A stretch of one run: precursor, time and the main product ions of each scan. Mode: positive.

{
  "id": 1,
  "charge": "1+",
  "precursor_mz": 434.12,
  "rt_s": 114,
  "peaks": [[271.0598, 6], [281.0808, 3], [283.0599, 100], [284.0634, 40], [285.0659, 3], [295.0605, 7], [296.0639, 3], [297.0753, 3], [309.0399, 2], [309.0751, 20], [310.0785, 8], [313.0704, 76], [314.0739, 31], [315.0762, 3], [323.0910, 23], [324.0944, 11], [333.0755, 5], [337.0703, 30], [338.0739, 15], [349.0704, 17], [350.0739, 9], [351.0852, 4], [361.0703, 13], [362.0738, 7], [367.0808, 3], [379.0810, 11], [380.0844, 6], [397.0917, 3]]
}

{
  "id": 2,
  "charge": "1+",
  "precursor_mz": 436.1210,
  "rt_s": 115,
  "peaks": [[283.0600, 38], [284.0636, 43], [285.0659, 86], [286.0688, 16], [296.0638, 5], [297.0668, 8], [309.0744, 7], [310.0779, 7], [311.0818, 17], [313.0707, 33], [314.0741, 36], [315.0764, 100], [316.0793, 17], [323.0909, 10], [324.0942, 8], [325.0977, 28], [335.0820, 5], [337.0697, 11], [338.0737, 9], [339.0766, 36], [340.0787, 8], [351.0771, 17], [353.0928, 9], [363.0766, 13], [369.0871, 8], [381.0873, 18], [399.0978, 17], [400.1017, 5]]
}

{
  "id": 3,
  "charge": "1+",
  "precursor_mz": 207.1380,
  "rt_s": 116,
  "peaks": [[81.0705, 8], [85.0289, 100], [91.0548, 7], [93.0704, 5], [95.0859, 3], [99.0444, 3], [105.0703, 5], [107.0860, 6], [109.0654, 3], [109.1013, 17], [119.0494, 5], [119.0861, 9], [121.1017, 12], [123.0808, 9], [123.1170, 85], [124.1206, 4], [125.0600, 13], [147.0446, 6], [147.0804, 8], [147.1166, 15], [149.0962, 24], [151.0748, 9], [161.1327, 6], [174.9854, 3], [175.0396, 5], [184.9691, 21], [189.1277, 16], [207.1380, 33]]
}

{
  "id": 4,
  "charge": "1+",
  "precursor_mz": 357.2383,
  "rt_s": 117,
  "peaks": [[69.0702, 3], [85.0653, 23], [96.0812, 8], [112.0760, 3], [113.0599, 17], [113.1076, 2], [114.0915, 100], [115.0756, 3], [115.0948, 3], [132.1020, 10], [166.1227, 3], [190.1226, 6], [207.1497, 3], [208.1331, 22], [227.1751, 8], [228.1592, 25], [245.1855, 8]]
}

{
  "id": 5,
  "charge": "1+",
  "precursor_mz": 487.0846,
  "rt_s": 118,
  "peaks": [[69.0343, 3], [85.0291, 4], [185.0419, 32], [324.0237, 100], [325.0307, 48], [361.0464, 3], [366.9893, 18], [487.0822, 12]]
}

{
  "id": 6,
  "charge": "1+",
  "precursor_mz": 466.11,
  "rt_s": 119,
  "peaks": [[61.0289, 1], [65.9004, 1], [69.0340, 2], [71.0496, 1], [81.0339, 2], [85.0288, 13], [97.0288, 4], [127.0388, 2], [303.0494, 100], [304.0529, 34], [305.0556, 3]]
}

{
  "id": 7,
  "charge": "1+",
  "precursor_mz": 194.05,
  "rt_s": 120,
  "peaks": [[133.0284, 97], [134.0316, 15], [137.0596, 17], [138.0629, 3], [149.0596, 11], [150.0631, 2], [161.0228, 2], [165.0545, 20], [166.0582, 4], [178.0258, 43], [179.0293, 7], [194.0526, 100]]
}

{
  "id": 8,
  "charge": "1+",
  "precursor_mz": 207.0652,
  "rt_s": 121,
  "peaks": [[63.9515, 20], [71.0498, 2], [79.0220, 3], [91.0546, 41], [99.0444, 9], [107.0859, 5], [119.0494, 100], [120.0528, 6], [121.1014, 2], [147.0441, 87], [147.0804, 2], [147.1170, 2], [148.0477, 5], [149.0239, 2], [149.0968, 9], [157.0400, 13], [161.0595, 2], [161.1326, 3], [164.0471, 5], [165.0307, 17], [174.9852, 6], [175.0390, 86], [176.0423, 6], [179.0702, 11], [184.9695, 26], [189.1280, 4], [192.0419, 33], [207.0654, 34]]
}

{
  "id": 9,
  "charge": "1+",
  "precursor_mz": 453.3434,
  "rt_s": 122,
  "peaks": [[55.0548, 2], [65.0854, 2], [65.0890, 7], [83.0861, 3], [96.0810, 11], [100.1125, 86], [113.1076, 6], [114.0916, 30], [128.0708, 7], [137.0232, 2], [139.0867, 7], [140.0705, 3], [182.1539, 18], [191.0336, 8], [209.1648, 100], [210.1489, 83], [211.1531, 2], [226.1914, 28], [227.1754, 13], [228.1587, 16], [308.2699, 3], [322.2491, 7], [326.2804, 20], [336.2281, 19], [417.3248, 2], [435.3326, 25], [436.3361, 2], [453.3434, 61]]
}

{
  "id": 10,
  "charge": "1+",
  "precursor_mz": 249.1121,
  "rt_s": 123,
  "peaks": [[128.0621, 5], [129.0699, 20], [131.0855, 34], [141.0698, 6], [143.0854, 10], [144.0569, 8], [145.0648, 7], [153.0697, 5], [157.0647, 17], [159.0803, 76], [161.0959, 23], [169.0759, 8], [170.0723, 8], [171.0802, 17], [173.0596, 7], [175.0751, 5], [187.0752, 55], [188.0808, 5], [189.0908, 29], [198.0675, 5], [199.0750, 9], [203.0700, 6], [204.0779, 36], [205.0845, 6], [216.0779, 12], [221.1165, 6], [231.1014, 23], [249.1118, 100]]
}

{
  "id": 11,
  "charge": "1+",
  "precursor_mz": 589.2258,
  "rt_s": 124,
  "peaks": [[208.0553, 1], [224.0962, 1], [397.1266, 13], [443.1680, 13], [574.2050, 2], [589.2253, 100]]
}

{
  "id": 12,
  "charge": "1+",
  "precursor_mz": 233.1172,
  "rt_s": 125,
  "peaks": [[79.0547, 5], [117.0703, 12], [131.0490, 4], [141.0701, 20], [143.0859, 15], [144.0564, 8], [145.0648, 39], [145.1012, 22], [155.0856, 11], [158.0727, 27], [167.0706, 6], [169.0646, 21], [171.0806, 8], [172.0881, 5], [173.0601, 13], [173.0961, 58], [174.0998, 5], [177.0542, 10], [183.0804, 5], [186.0676, 8], [189.0909, 3], [191.0707, 9], [192.0779, 37], [201.0911, 83], [202.0945, 9], [205.0860, 16], [218.0937, 10], [233.1172, 100]]
}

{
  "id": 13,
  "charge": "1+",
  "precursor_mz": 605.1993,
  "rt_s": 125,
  "peaks": [[163.0386, 100], [174.9345, 53], [336.9684, 63], [371.3610, 60]]
}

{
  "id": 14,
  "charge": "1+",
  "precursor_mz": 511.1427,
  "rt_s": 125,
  "peaks": [[129.8736, 5], [175.0361, 18], [181.8250, 5], [186.8874, 4], [217.1663, 5], [220.1326, 4], [271.0783, 22], [299.0723, 5], [337.0876, 17], [359.0943, 100], [479.1164, 7], [511.1399, 76]]
}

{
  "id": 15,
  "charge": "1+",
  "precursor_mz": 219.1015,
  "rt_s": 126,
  "peaks": [[129.0699, 13], [131.0856, 27], [134.9565, 4], [137.0598, 2], [141.0699, 17], [144.0567, 3], [157.0114, 3], [157.0648, 18], [158.0726, 6], [159.0069, 6], [159.0804, 27], [160.0519, 3], [161.0961, 4], [163.0752, 3], [169.0645, 13], [170.0724, 6], [174.0675, 45], [175.0749, 11], [186.0676, 11], [187.0754, 3], [188.0827, 3], [189.0909, 100], [190.0944, 6], [191.1065, 6], [192.9622, 3], [201.0909, 36], [202.0943, 2], [219.1013, 39]]
}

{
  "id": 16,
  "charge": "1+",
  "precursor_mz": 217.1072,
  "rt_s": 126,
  "peaks": [[55.0549, 10], [61.0114, 2], [64.9133, 1], [67.0548, 2], [73.0289, 1], [83.0497, 20], [83.0860, 3], [85.0653, 5], [87.0445, 5], [89.0238, 5], [89.0602, 7], [101.0601, 15], [111.0444, 64], [111.0807, 1], [112.0476, 2], [113.0599, 2], [127.0756, 8], [129.0547, 7], [137.0597, 2], [139.0003, 1], [155.0703, 100], [156.0737, 6], [157.0110, 11], [173.0809, 41], [174.0842, 2], [199.0963, 3], [217.1070, 22]]
}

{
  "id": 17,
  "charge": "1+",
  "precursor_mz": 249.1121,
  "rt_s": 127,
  "peaks": [[128.0621, 6], [129.0699, 19], [131.0856, 34], [141.0699, 7], [143.0852, 11], [144.0568, 5], [145.0648, 8], [157.0649, 16], [159.0804, 73], [161.0959, 21], [169.0762, 8], [170.0720, 8], [171.0801, 17], [173.0600, 7], [175.0750, 6], [187.0753, 54], [188.0821, 6], [189.0909, 29], [199.0748, 9], [203.0698, 6], [204.0780, 34], [205.0843, 6], [216.0779, 13], [218.0934, 5], [219.1011, 5], [221.1174, 6], [231.1015, 21], [249.1120, 100]]
}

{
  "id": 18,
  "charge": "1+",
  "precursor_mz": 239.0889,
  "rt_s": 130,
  "peaks": [[57.0703, 5], [89.0600, 12], [93.0702, 5], [107.0859, 9], [171.9227, 7], [239.0887, 100]]
}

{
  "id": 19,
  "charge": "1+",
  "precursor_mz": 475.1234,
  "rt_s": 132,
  "peaks": [[63.9527, 2], [63.9565, 3], [97.0287, 2], [271.0594, 6], [283.0598, 100], [284.0637, 12], [295.0606, 3], [297.0751, 3], [299.0553, 3], [307.0594, 3], [309.0395, 2], [309.0752, 5], [311.0559, 4], [313.0706, 5], [323.0905, 5], [325.0705, 4], [327.0871, 3], [333.0750, 2], [337.0709, 7], [349.0705, 40], [350.0736, 5], [351.0866, 3], [361.0702, 9], [367.0809, 11], [368.0837, 2], [379.0812, 13], [380.0841, 2], [397.0913, 9]]
}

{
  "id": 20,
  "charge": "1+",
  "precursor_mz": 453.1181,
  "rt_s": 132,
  "peaks": [[114.0919, 5], [119.0494, 2], [123.0443, 22], [137.0234, 16], [139.0389, 3], [147.0441, 10], [163.0391, 11], [165.0184, 3], [165.0546, 11], [179.0340, 3], [191.0338, 100], [192.0372, 6], [203.0342, 4], [205.0493, 2], [207.0655, 7], [221.0434, 4], [233.0446, 2], [259.0603, 11], [271.0599, 4], [301.0698, 4], [304.0537, 1], [313.0705, 3], [317.0652, 2], [343.0804, 3], [411.1070, 2]]
}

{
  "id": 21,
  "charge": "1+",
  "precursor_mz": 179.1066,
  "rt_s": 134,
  "peaks": [[59.0498, 2], [81.0703, 1], [91.0547, 4], [93.0703, 12], [95.0496, 2], [105.0701, 8], [107.0858, 32], [108.0892, 1], [109.0650, 1], [109.1015, 3], [113.9638, 1], [119.0495, 1], [119.0860, 4], [121.0650, 5], [123.0441, 2], [123.1171, 2], [133.1012, 56], [134.1047, 2], [134.9563, 7], [135.1169, 4], [137.0597, 2], [137.0961, 2], [143.0857, 2], [150.9511, 2], [151.1119, 3], [161.0960, 26], [162.0995, 1], [179.1066, 100]]
}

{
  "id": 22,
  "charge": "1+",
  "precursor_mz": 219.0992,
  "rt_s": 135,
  "peaks": [[61.0113, 2], [63.9189, 10], [63.9226, 19], [76.9969, 2], [84.9603, 2], [129.9559, 1], [134.9559, 9], [150.9510, 2], [152.9668, 3], [157.0111, 3], [159.0065, 9], [189.0913, 4], [192.9630, 2], [200.9995, 2], [219.0992, 100]]
}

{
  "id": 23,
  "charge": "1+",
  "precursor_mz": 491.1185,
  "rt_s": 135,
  "peaks": [[85.0290, 3], [286.0475, 3], [287.0551, 4], [294.9549, 3], [299.0549, 60], [300.0589, 9], [311.0554, 22], [313.0703, 5], [321.0764, 3], [323.0557, 3], [324.0628, 4], [325.0707, 23], [327.0496, 3], [329.0655, 100], [330.0684, 11], [339.0865, 34], [340.0896, 4], [341.0652, 4], [349.0707, 12], [353.0656, 32], [354.0690, 3], [367.0814, 9], [377.0646, 19], [378.0697, 3], [395.0760, 47], [396.0782, 5], [413.0859, 4], [455.0962, 4]]
}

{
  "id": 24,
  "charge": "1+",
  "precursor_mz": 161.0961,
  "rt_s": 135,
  "peaks": [[55.0185, 1], [55.0551, 2], [69.0341, 1], [91.0547, 12], [93.0703, 3], [105.0702, 45], [106.0735, 1], [107.0495, 1], [117.0700, 1], [118.0654, 9], [118.0782, 1], [119.0492, 1], [119.0857, 5], [121.0649, 1], [128.0623, 1], [131.0856, 6], [133.0656, 3], [133.1013, 100], [134.1046, 5], [143.0855, 3], [144.0442, 1], [146.0727, 4], [161.0961, 41]]
}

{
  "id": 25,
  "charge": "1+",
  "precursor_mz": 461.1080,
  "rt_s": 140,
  "peaks": [[85.0288, 3], [89.0603, 2], [114.0916, 37], [121.0288, 3], [209.1642, 8], [228.1595, 2], [271.0597, 3], [283.0598, 51], [284.0649, 8], [295.0591, 17], [297.0753, 8], [309.0748, 13], [311.0545, 4], [313.0703, 100], [314.0732, 11], [315.0488, 5], [323.0905, 46], [324.0946, 3], [325.0706, 4], [333.0760, 10], [337.0700, 24], [338.0717, 3], [343.0816, 10], [351.0850, 12], [361.0700, 14], [379.0810, 27], [380.0872, 3], [425.0858, 19]]
}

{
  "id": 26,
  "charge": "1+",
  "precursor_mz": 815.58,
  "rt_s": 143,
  "peaks": [[64.1368, 3], [815.5815, 100]]
}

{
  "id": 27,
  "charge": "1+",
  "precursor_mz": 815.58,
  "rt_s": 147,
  "peaks": [[155.8857, 1], [291.7021, 1], [359.9502, 1], [720.3867, 1], [815.5809, 100]]
}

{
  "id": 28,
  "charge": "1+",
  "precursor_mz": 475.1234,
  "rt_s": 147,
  "peaks": [[85.0288, 4], [103.0393, 3], [271.0592, 5], [283.0598, 64], [284.0646, 9], [295.0598, 32], [296.0637, 4], [297.0753, 8], [309.0752, 5], [311.0546, 6], [313.0703, 100], [314.0739, 10], [323.0545, 3], [323.0909, 11], [325.0699, 7], [333.0759, 3], [337.0704, 24], [338.0735, 3], [343.0812, 9], [351.0866, 7], [355.0794, 3], [361.0706, 5], [367.0797, 3], [379.0809, 22], [380.0847, 3], [397.0912, 11], [415.1011, 3], [439.1021, 11]]
}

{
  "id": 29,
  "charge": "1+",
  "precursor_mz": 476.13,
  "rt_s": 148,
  "peaks": [[85.0288, 4], [103.0393, 4], [271.0594, 5], [283.0598, 66], [284.0638, 30], [295.0598, 33], [296.0632, 14], [297.0755, 8], [309.0758, 5], [311.0548, 6], [313.0703, 100], [314.0738, 43], [323.0913, 12], [324.0944, 5], [325.0696, 7], [337.0703, 22], [338.0740, 11], [343.0807, 9], [344.0840, 4], [351.0863, 7], [352.0899, 4], [361.0702, 4], [379.0808, 17], [380.0845, 10], [397.0918, 9], [398.0955, 4], [439.1018, 9], [440.1047, 6]]
}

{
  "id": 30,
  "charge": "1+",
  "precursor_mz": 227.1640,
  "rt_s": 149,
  "peaks": [[55.0548, 10], [57.0342, 34], [67.0549, 18], [69.0705, 31], [71.0497, 11], [75.0446, 59], [79.0547, 32], [81.0704, 26], [93.0703, 50], [95.0859, 36], [97.0651, 15], [99.0445, 11], [107.0858, 35], [109.1014, 36], [119.0856, 17], [121.1013, 100], [133.1012, 11], [135.0807, 12], [135.1169, 37], [137.0961, 40], [139.1117, 26], [145.1013, 15], [149.0961, 11], [149.1325, 16], [153.1273, 89], [163.1119, 14], [173.1326, 16], [191.1430, 13]]
}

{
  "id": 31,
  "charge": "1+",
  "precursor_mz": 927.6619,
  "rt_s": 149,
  "peaks": [[927.6613, 100]]
}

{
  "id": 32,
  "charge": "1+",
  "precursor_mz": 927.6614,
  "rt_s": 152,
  "peaks": [[690.5025, 1], [927.6611, 100]]
}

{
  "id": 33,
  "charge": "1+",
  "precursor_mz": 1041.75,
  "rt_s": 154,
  "peaks": [[1040.7452, 85], [1041.7477, 100]]
}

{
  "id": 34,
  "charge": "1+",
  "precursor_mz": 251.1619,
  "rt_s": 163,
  "peaks": [[81.0340, 6], [81.0703, 5], [95.0496, 12], [95.0859, 6], [111.9854, 4], [119.0857, 6], [131.0860, 4], [133.1018, 5], [145.1017, 5], [251.1621, 100]]
}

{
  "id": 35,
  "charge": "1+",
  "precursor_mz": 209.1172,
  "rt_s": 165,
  "peaks": [[67.0547, 12], [69.0704, 18], [71.0496, 24], [79.0547, 18], [83.0495, 8], [91.0546, 10], [93.0701, 25], [95.0494, 49], [99.0443, 13], [105.0699, 17], [107.0493, 12], [107.0857, 42], [119.0852, 9], [121.0649, 26], [121.1012, 31], [125.0594, 9], [131.0854, 100], [135.1166, 10], [145.1011, 47], [147.0804, 8], [149.0959, 99], [153.0545, 14], [153.0907, 15], [163.1114, 35], [185.9279, 11], [191.1063, 33], [203.9379, 20], [209.1170, 34]]
}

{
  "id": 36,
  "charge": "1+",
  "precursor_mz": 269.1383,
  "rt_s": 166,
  "peaks": [[67.0547, 12], [69.0704, 13], [71.0497, 10], [79.0547, 9], [81.0702, 4], [83.0494, 4], [85.0652, 3], [91.0544, 4], [93.0702, 14], [105.0701, 12], [107.0492, 4], [107.0857, 19], [119.0859, 4], [121.0649, 14], [121.1013, 15], [129.0697, 4], [131.0855, 100], [135.1170, 5], [139.0753, 4], [145.1012, 45], [147.0801, 4], [149.0960, 73], [163.1111, 23], [167.1062, 4], [173.0957, 7], [191.1063, 34], [208.9553, 4], [209.1168, 15]]
}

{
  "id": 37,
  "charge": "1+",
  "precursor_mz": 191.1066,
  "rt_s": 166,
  "peaks": [[61.0113, 4], [67.0549, 3], [91.0546, 6], [93.0702, 4], [105.0702, 7], [105.9632, 3], [107.0858, 4], [109.0650, 4], [117.0698, 5], [119.0859, 5], [121.1011, 4], [129.0698, 5], [131.0855, 100], [132.0885, 4], [133.1008, 3], [135.0807, 3], [135.1170, 3], [145.1010, 43], [146.1047, 3], [146.9459, 3], [147.0803, 9], [149.0959, 9], [150.9506, 4], [163.0755, 4], [163.1115, 7], [173.0960, 8], [173.1322, 3], [191.1064, 37]]
}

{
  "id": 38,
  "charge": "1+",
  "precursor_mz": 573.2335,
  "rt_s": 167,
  "peaks": [[96.0815, 2], [106.1132, 2], [114.0914, 15], [163.0381, 2], [167.0700, 8], [187.0761, 4], [203.0692, 2], [204.0778, 2], [216.0789, 3], [217.0877, 3], [231.1011, 39], [249.1118, 50], [291.1226, 100], [292.1260, 5], [312.1906, 2], [321.1137, 3]]
}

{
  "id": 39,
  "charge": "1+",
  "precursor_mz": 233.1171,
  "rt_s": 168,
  "peaks": [[81.0702, 7], [117.0700, 8], [119.0853, 5], [121.0284, 5], [141.0694, 6], [143.0852, 16], [144.0575, 5], [145.0647, 35], [145.1010, 30], [155.0856, 6], [158.0726, 29], [159.0786, 5], [169.0642, 8], [171.0795, 7], [173.0591, 7], [173.0958, 68], [173.1331, 4], [177.0540, 5], [186.0672, 5], [187.1486, 5], [191.1059, 7], [197.1305, 4], [200.7803, 4], [201.0911, 48], [205.0869, 6], [215.1069, 5], [218.0935, 5], [233.1170, 100]]
}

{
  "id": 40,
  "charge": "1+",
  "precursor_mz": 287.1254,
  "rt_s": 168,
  "peaks": [[113.9543, 7], [114.0916, 37], [185.1335, 10], [201.2162, 7], [251.0561, 7], [287.1248, 100]]
}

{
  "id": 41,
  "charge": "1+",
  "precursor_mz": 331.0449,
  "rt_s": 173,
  "peaks": [[271.0231, 14], [299.0183, 100], [300.0219, 9], [300.9975, 1], [315.0133, 7], [316.0209, 51], [317.0241, 4], [331.0443, 53]]
}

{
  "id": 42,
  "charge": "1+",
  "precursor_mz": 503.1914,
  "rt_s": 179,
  "peaks": [[89.0598, 1], [114.0915, 9], [165.0180, 44], [168.2126, 1], [183.0287, 19], [191.0340, 4], [263.7767, 1], [285.0752, 100], [286.0781, 12], [286.3034, 1], [303.0235, 1]]
}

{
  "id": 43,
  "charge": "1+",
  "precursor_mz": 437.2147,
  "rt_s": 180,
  "peaks": [[103.0376, 2], [114.0916, 9], [149.0233, 4], [219.8943, 2], [245.0624, 9], [272.7864, 2], [409.0685, 2], [437.2130, 100]]
}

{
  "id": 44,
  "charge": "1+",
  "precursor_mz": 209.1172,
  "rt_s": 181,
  "peaks": [[55.0186, 16], [55.0549, 29], [67.0548, 33], [69.0705, 25], [79.0547, 58], [81.0703, 49], [83.0495, 14], [83.0859, 27], [91.0545, 13], [93.0702, 93], [95.0494, 20], [95.0858, 100], [97.0651, 15], [99.0442, 16], [105.0701, 17], [107.0493, 23], [107.0857, 78], [109.0649, 22], [109.1013, 33], [117.0699, 25], [119.0856, 19], [121.0645, 15], [121.1011, 31], [135.1167, 76], [145.1010, 52], [163.1115, 47], [185.9276, 19], [203.9381, 51]]
}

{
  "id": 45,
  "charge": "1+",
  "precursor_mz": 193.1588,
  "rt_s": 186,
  "peaks": [[69.0704, 15], [71.0495, 9], [79.0544, 6], [81.0703, 15], [93.0702, 15], [95.0857, 33], [97.0648, 6], [99.0805, 3], [105.0701, 18], [107.0856, 29], [107.9600, 10], [109.1012, 23], [119.0855, 45], [121.1010, 11], [123.0806, 11], [123.1170, 10], [133.0643, 6], [133.1010, 94], [135.0436, 8], [135.1167, 100], [136.1192, 5], [137.0959, 17], [147.1164, 12], [149.1325, 3], [151.1111, 3], [175.1478, 77], [176.1509, 6], [193.1582, 68]]
}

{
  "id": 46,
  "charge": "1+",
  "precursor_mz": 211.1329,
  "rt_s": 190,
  "peaks": [[55.0184, 13], [55.0549, 15], [67.0548, 39], [69.0704, 26], [79.0545, 20], [81.0703, 94], [83.0495, 14], [83.0860, 14], [91.0545, 48], [93.0703, 22], [95.0857, 37], [97.0651, 26], [105.0702, 52], [107.0858, 28], [109.0652, 19], [109.1014, 28], [119.0856, 75], [121.1012, 48], [123.0805, 25], [123.1168, 50], [129.0700, 18], [133.1011, 37], [135.1164, 20], [137.0960, 33], [147.1167, 100], [157.1011, 39], [165.1267, 18], [175.1116, 29]]
}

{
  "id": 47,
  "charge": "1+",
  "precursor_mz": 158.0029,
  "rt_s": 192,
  "peaks": [[55.9351, 21], [60.9869, 2], [63.0028, 2], [72.9377, 3], [73.9455, 2], [74.9380, 4], [76.9335, 2], [78.9975, 19], [88.9688, 4], [89.9404, 2], [90.9480, 5], [97.0079, 31], [106.9921, 93], [107.9505, 4], [114.9717, 3], [115.9641, 10], [116.0054, 2], [117.9348, 2], [117.9596, 5], [125.0025, 100], [125.9608, 2], [128.9507, 25], [130.0079, 2], [133.9746, 1], [135.9453, 12], [146.9611, 8], [153.9555, 4], [158.0025, 2]]
}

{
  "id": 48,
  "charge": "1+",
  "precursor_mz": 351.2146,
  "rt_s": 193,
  "peaks": [[51.9023, 2], [62.0618, 3], [79.0215, 5], [81.0703, 4], [93.0705, 4], [142.9235, 2], [273.9269, 3], [346.3360, 3], [351.2138, 100]]
}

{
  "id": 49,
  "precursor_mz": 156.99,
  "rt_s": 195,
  "peaks": [[53.9397, 7], [60.9872, 1], [61.0112, 5], [63.0026, 2], [72.9377, 4], [73.9382, 2], [74.9380, 23], [78.9975, 18], [88.9529, 2], [90.9481, 1], [92.9484, 8], [97.0079, 33], [106.9921, 87], [110.0714, 4], [112.9761, 2], [113.9639, 4], [114.9667, 3], [115.9641, 71], [116.0053, 5], [125.0025, 100], [126.9553, 9], [130.0079, 2], [133.9500, 4], [133.9745, 12], [144.9659, 2], [148.0184, 1], [151.9604, 2]]
}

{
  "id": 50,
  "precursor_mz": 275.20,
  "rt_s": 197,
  "peaks": [[55.0548, 16], [67.0549, 27], [69.0704, 24], [79.0547, 26], [81.0703, 47], [83.0858, 22], [91.0547, 45], [93.0704, 37], [95.0859, 39], [105.0701, 86], [107.0857, 41], [109.1014, 17], [117.0701, 16], [119.0856, 83], [121.1013, 22], [131.0854, 30], [133.1011, 100], [135.1166, 17], [145.1010, 40], [147.1165, 76], [149.0958, 18], [159.1166, 39], [161.1323, 23], [163.1112, 13], [173.1319, 15], [202.0862, 20], [257.1892, 15], [275.2003, 96]]
}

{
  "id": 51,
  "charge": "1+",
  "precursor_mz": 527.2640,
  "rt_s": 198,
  "peaks": [[80.0549, 3], [89.0600, 3], [121.0650, 4], [123.9109, 2], [177.0190, 3], [195.0288, 13], [231.0653, 49], [249.0754, 100], [250.0789, 10], [257.0795, 3], [267.0857, 14], [297.0753, 46], [315.1229, 4], [325.7122, 3], [351.1220, 3], [369.1328, 50], [370.1336, 4], [371.1844, 10], [493.3791, 3]]
}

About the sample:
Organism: Euphorbiaceae
MS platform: Q-Exactive Plus
Preparation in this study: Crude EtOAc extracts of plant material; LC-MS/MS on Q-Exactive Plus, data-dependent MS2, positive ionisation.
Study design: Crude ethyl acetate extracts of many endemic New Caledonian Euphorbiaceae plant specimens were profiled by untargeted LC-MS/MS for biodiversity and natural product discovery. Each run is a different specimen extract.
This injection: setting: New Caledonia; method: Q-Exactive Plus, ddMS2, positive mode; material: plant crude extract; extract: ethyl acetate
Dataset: New Caledonian Euphorbiaceae part2
Accession: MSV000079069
